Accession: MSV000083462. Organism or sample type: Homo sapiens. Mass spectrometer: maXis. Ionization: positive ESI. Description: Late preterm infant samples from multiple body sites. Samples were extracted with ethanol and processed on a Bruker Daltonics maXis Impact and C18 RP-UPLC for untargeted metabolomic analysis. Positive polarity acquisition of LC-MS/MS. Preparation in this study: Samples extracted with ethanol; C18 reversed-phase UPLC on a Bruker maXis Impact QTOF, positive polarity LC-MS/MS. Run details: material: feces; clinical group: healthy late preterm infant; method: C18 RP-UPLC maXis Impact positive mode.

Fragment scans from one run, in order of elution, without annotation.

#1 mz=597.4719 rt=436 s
50-100%: m/z 89.063, 133.089
15-50%: m/z 177.116, 595.394
0-15%: m/z 71.088, 85.104, 87.047, 90.066, 99.120, 113.136, 117.094, 127.152, 134.093, 149.064, 163.080, 221.145, 233.084, 362.240, 381.103, 415.262

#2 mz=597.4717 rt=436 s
50-100%: m/z 89.063, 133.089
15-50%: m/z 85.105, 177.116, 595.399
0-15%: m/z 71.088, 87.047, 90.066, 111.120, 113.137, 117.094, 127.151, 134.093, 144.081, 149.063, 163.079, 221.145, 233.083, 362.242, 381.107, 415.265

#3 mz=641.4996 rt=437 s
50-100%: m/z 89.062, 133.089, 177.117
0-15%: m/z 71.089, 85.104, 90.065, 99.120, 111.119, 113.136, 117.094, 127.152, 131.074, 134.093, 183.214, 221.144, 265.174, 315.296, 340.223, 362.243, 406.264, 415.266, 459.293, 639.425

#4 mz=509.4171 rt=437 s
50-100%: m/z 89.063, 133.089
15-50%: m/z 85.104, 177.117, 507.341
0-15%: m/z 71.088, 87.047, 97.104, 111.121, 117.094, 127.152, 134.093, 144.080, 178.118, 195.126, 221.145, 239.152, 274.189, 283.177, 289.170, 318.211, 327.209, 333.196, 340.228, 419.241

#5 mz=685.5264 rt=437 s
50-100%: m/z 89.063, 133.089
15-50%: m/z 177.117
0-15%: m/z 71.089, 85.104, 87.047, 99.120, 113.135, 117.094, 127.153, 131.074, 134.093, 161.120, 175.100, 221.143, 265.168, 271.269, 315.297, 362.245, 503.318, 683.446, 685.519

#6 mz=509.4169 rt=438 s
50-100%: m/z 89.062, 133.089
15-50%: m/z 85.104, 177.116, 507.343
0-15%: m/z 71.089, 83.088, 87.047, 90.066, 99.118, 111.121, 117.095, 134.093, 144.081, 221.144, 239.155, 274.188, 283.182, 289.168, 318.214, 327.208, 333.200, 340.229, 377.219, 475.290

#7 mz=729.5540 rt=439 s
50-100%: m/z 89.063, 133.089, 177.117
0-15%: m/z 71.089, 85.103, 87.047, 90.066, 99.120, 113.136, 117.094, 127.151, 131.073, 134.093, 175.101, 178.121, 183.216, 221.144, 227.242, 265.171, 271.270, 315.296, 695.422, 726.490, 729.546

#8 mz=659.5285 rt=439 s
50-100%: m/z 133.089
15-50%: m/z 89.063, 177.116, 641.498
0-15%: m/z 71.089, 85.104, 99.119, 113.136, 117.095, 127.152, 134.092, 175.101, 178.120, 183.215, 221.144, 227.242, 265.171, 271.269, 315.295, 459.291, 642.503, 659.531

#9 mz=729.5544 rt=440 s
50-100%: m/z 133.089
15-50%: m/z 89.062, 177.116
0-15%: m/z 85.104, 99.120, 113.135, 117.094, 127.152, 131.075, 134.092, 175.100, 178.119, 183.216, 221.144, 271.271, 384.254, 494.328, 695.418

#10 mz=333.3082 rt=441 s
50-100%: m/z 91.057, 240.275
15-50%: m/z 241.278
0-15%: m/z 92.060

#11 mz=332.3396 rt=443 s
50-100%: m/z 91.057, 240.275, 332.340
0-15%: m/z 92.060, 241.278

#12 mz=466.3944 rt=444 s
50-100%: m/z 89.062, 133.090
15-50%: m/z 85.105, 177.117, 283.181
0-15%: m/z 71.088, 87.046, 90.065, 99.118, 111.120, 134.093, 151.101, 178.120, 195.125, 239.156, 289.170, 333.198, 377.225, 450.371

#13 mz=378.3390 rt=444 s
50-100%: m/z 89.062
15-50%: m/z 71.088, 85.104, 133.090, 195.128
0-15%: m/z 90.066, 91.058, 107.074, 151.101, 288.277

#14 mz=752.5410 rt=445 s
50-100%: m/z 751.538
15-50%: m/z 752.541

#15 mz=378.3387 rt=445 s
50-100%: m/z 89.062, 133.089
15-50%: m/z 85.104, 151.100, 195.127
0-15%: m/z 71.087, 83.091, 90.065, 91.057, 97.105, 99.121, 107.075, 109.107, 134.097, 148.061, 177.117, 207.058, 288.281, 355.224

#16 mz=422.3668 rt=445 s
50-100%: m/z 89.063, 133.089
15-50%: m/z 71.088, 85.103, 177.117, 239.156
0-15%: m/z 72.093, 83.089, 90.066, 99.120, 107.073, 113.139, 134.093, 151.099, 162.986, 180.995, 195.126, 207.058, 274.188, 355.228, 387.235

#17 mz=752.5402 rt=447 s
50-100%: m/z 751.536
15-50%: m/z 752.540

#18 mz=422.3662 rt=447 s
50-100%: m/z 180.994
15-50%: m/z 89.062, 152.998, 162.983, 199.005
0-15%: m/z 85.104, 133.090, 134.988, 237.058, 239.156

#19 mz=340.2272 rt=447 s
50-100%: m/z 340.227
15-50%: m/z 105.037, 163.079, 207.059, 233.075, 251.086, 277.103, 318.213
0-15%: m/z 119.004, 139.052, 145.020, 148.061, 161.070, 163.031, 181.043, 183.080, 189.048, 205.098, 225.071, 227.109, 249.124, 252.088, 280.270, 295.111, 298.282, 301.212, 303.120, 321.131

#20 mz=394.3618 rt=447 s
50-100%: m/z 85.104, 89.063, 133.090, 195.127
15-50%: m/z 107.076, 151.101, 177.120, 377.344
0-15%: m/z 71.088, 147.123, 157.105, 160.049, 230.162, 249.047, 277.100

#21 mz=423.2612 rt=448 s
50-100%: m/z 180.994
15-50%: m/z 152.999, 162.984, 199.005
0-15%: m/z 134.988, 181.997, 237.058

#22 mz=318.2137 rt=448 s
50-100%: m/z 318.214
15-50%: m/z 105.037, 149.063, 150.067, 163.033, 205.096, 207.058, 233.074, 251.087, 277.102
0-15%: m/z 106.043, 126.048, 139.057, 145.022, 161.069, 181.043, 183.082, 189.050, 225.070, 227.110, 247.090, 252.089, 252.170, 259.088, 274.189, 278.107, 296.200, 296.708

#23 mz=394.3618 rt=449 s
50-100%: m/z 89.063, 133.089, 195.128
15-50%: m/z 71.089, 85.104, 151.101, 177.115, 377.336
0-15%: m/z 99.121, 107.074, 127.153, 145.104, 157.105, 210.974, 228.985, 230.159, 251.087, 391.763

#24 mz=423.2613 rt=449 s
50-100%: m/z 180.994
15-50%: m/z 152.999, 162.983, 199.005
0-15%: m/z 134.988, 181.998

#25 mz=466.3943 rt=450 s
50-100%: m/z 89.063, 133.090, 180.994
15-50%: m/z 85.104, 177.117, 252.173
0-15%: m/z 71.089, 87.047, 99.118, 107.073, 127.153, 134.092, 152.999, 161.070, 162.984, 183.215, 195.130, 199.004, 237.058, 239.153, 277.102, 283.182

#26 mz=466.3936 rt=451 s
50-100%: m/z 89.062, 133.089
15-50%: m/z 85.104, 177.116, 180.994, 252.173
0-15%: m/z 71.088, 90.066, 127.151, 134.092, 152.999, 161.069, 162.982, 183.214, 195.127, 199.005, 239.155, 283.182

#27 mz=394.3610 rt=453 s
50-100%: m/z 89.062, 133.088, 195.127
15-50%: m/z 71.088, 85.104, 177.116
0-15%: m/z 90.065, 93.072, 99.119, 107.074, 113.135, 134.092, 145.108, 147.121, 148.041, 148.059, 149.061, 151.100, 157.104, 159.118, 181.041, 196.134, 207.020, 230.158, 377.334, 378.342

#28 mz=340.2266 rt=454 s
50-100%: m/z 340.227
15-50%: m/z 105.036, 163.079, 207.058, 233.074, 251.085, 277.102
0-15%: m/z 139.052, 145.019, 161.068, 163.031, 181.043, 183.082, 189.048, 205.096, 225.071, 227.110, 249.124, 252.088, 274.186, 278.105, 295.120, 298.283, 303.115, 318.213, 318.717, 321.133, 338.120

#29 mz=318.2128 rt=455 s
50-100%: m/z 318.214
15-50%: m/z 149.063, 150.066, 207.060, 227.108, 233.074, 251.085, 277.103, 296.200
0-15%: m/z 100.994, 105.036, 106.039, 139.056, 148.063, 161.070, 163.031, 181.041, 183.081, 189.049, 205.095, 225.048, 225.069, 231.062, 252.090, 259.094, 275.192, 278.102, 301.215

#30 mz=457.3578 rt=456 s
50-100%: m/z 457.359
0-15%: m/z 95.089, 119.088, 121.104, 133.104, 135.120, 147.121, 154.090, 175.115, 187.153, 189.167, 190.166, 207.178, 208.183, 215.148, 229.164, 230.166, 231.178, 233.159, 234.161, 243.177, 247.175, 283.211, 399.315, 419.351, 437.350, 438.356, 455.360

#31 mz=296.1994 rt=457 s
50-100%: m/z 207.058, 251.086, 277.100, 296.199
15-50%: m/z 100.992, 148.060, 161.067, 163.031, 181.043, 183.082, 189.047, 205.096, 233.075
0-15%: m/z 119.006, 139.052, 145.019, 204.090, 225.068, 231.061, 252.088, 274.185

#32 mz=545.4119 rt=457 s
50-100%: m/z 545.412
0-15%: m/z 251.087, 318.215, 459.312, 487.369, 488.375, 503.339, 543.397

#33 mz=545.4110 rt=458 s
50-100%: m/z 545.413
0-15%: m/z 459.308, 487.369, 503.332, 543.399

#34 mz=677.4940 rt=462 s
50-100%: m/z 677.494
15-50%: m/z 365.144
0-15%: m/z 184.078, 337.111, 338.114, 366.148, 675.473

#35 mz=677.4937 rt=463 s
50-100%: m/z 677.494
15-50%: m/z 337.110, 365.143
0-15%: m/z 338.115, 366.146, 675.465

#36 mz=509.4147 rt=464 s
50-100%: m/z 89.063, 133.089, 255.236
15-50%: m/z 177.116, 507.321
0-15%: m/z 85.101, 90.063, 117.093, 134.090, 149.063, 178.119, 183.215, 256.238, 283.179, 285.070, 327.207, 465.314, 465.379, 507.247

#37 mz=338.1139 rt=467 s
50-100%: m/z 98.977, 158.997, 177.010, 338.112
15-50%: m/z 107.090, 116.988, 135.002, 145.104, 147.122, 153.006, 159.119, 195.019

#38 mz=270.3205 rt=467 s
50-100%: m/z 270.320
0-15%: m/z 71.088, 85.103

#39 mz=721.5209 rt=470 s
50-100%: m/z 721.521
15-50%: m/z 184.077
0-15%: m/z 133.091, 185.081, 264.270, 265.272, 270.321, 313.279, 350.262, 365.144, 407.063, 409.053, 718.426, 718.470, 719.444

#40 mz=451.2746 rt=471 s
50-100%: m/z 451.275
0-15%: m/z 89.064, 121.107, 125.067, 131.089, 133.086, 149.137, 159.119, 161.099, 161.137, 163.115, 175.115, 205.162, 215.147, 229.163, 233.157, 239.151, 245.232, 247.175, 321.135, 377.208, 383.337, 395.211, 425.352, 435.330, 448.318, 449.254, 449.325

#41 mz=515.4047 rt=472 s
50-100%: m/z 515.398
15-50%: m/z 231.147, 350.263
0-15%: m/z 95.089, 105.039, 109.103, 112.030, 115.079, 121.036, 131.004, 149.014, 163.077, 167.029, 223.052, 232.151, 283.035, 285.032, 313.211, 314.215, 331.219, 332.226, 349.232, 350.764, 351.267, 387.246, 388.249, 405.261, 513.365

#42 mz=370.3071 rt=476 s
50-100%: m/z 370.307
15-50%: m/z 131.004, 313.208, 331.221
0-15%: m/z 112.031, 121.037, 149.016, 167.027, 223.054, 231.147, 295.201, 324.333, 332.222, 349.243, 350.260

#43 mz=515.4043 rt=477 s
50-100%: m/z 515.399
15-50%: m/z 231.148, 331.222, 350.264, 350.766
0-15%: m/z 85.102, 95.089, 112.031, 121.036, 123.088, 131.004, 149.016, 167.025, 223.052, 240.150, 295.207, 313.208, 313.278, 314.213, 332.225, 349.237, 351.270, 359.273, 387.251, 388.254, 405.258, 513.358, 513.382

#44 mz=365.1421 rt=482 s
50-100%: m/z 365.142
0-15%: m/z 151.100

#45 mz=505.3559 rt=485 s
50-100%: m/z 505.358
15-50%: m/z 502.389
0-15%: m/z 501.384, 503.345, 503.390

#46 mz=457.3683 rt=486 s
50-100%: m/z 455.360
15-50%: m/z 421.354, 437.348, 439.366
0-15%: m/z 133.102, 173.136, 175.151, 215.148, 422.354, 438.351, 440.362

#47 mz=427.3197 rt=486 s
50-100%: m/z 381.321, 427.316
15-50%: m/z 340.282, 382.325
0-15%: m/z 109.104, 135.081, 135.121, 145.102, 147.119, 149.136, 157.103, 159.120, 161.097, 183.118, 187.112, 201.128, 213.165, 225.166, 243.178, 271.178, 289.188, 311.238, 311.299, 339.275, 341.284, 353.286, 409.316, 425.338

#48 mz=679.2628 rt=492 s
50-100%: m/z 337.109, 365.141
15-50%: m/z 366.144
0-15%: m/z 338.113

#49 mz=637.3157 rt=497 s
50-100%: m/z 581.252
15-50%: m/z 337.028, 393.092, 525.188, 582.255, 637.316
0-15%: m/z 147.119, 394.096, 469.124, 526.191, 583.257

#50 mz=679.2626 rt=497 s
50-100%: m/z 365.142, 581.251, 637.314
15-50%: m/z 337.110, 393.092, 525.189, 582.256, 638.320
0-15%: m/z 337.027, 338.115, 366.145, 526.188, 583.259, 639.323

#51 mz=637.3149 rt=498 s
50-100%: m/z 581.252
15-50%: m/z 337.029, 393.092, 525.188, 582.255, 637.316
0-15%: m/z 147.119, 239.051, 394.095, 469.125, 526.190, 583.257
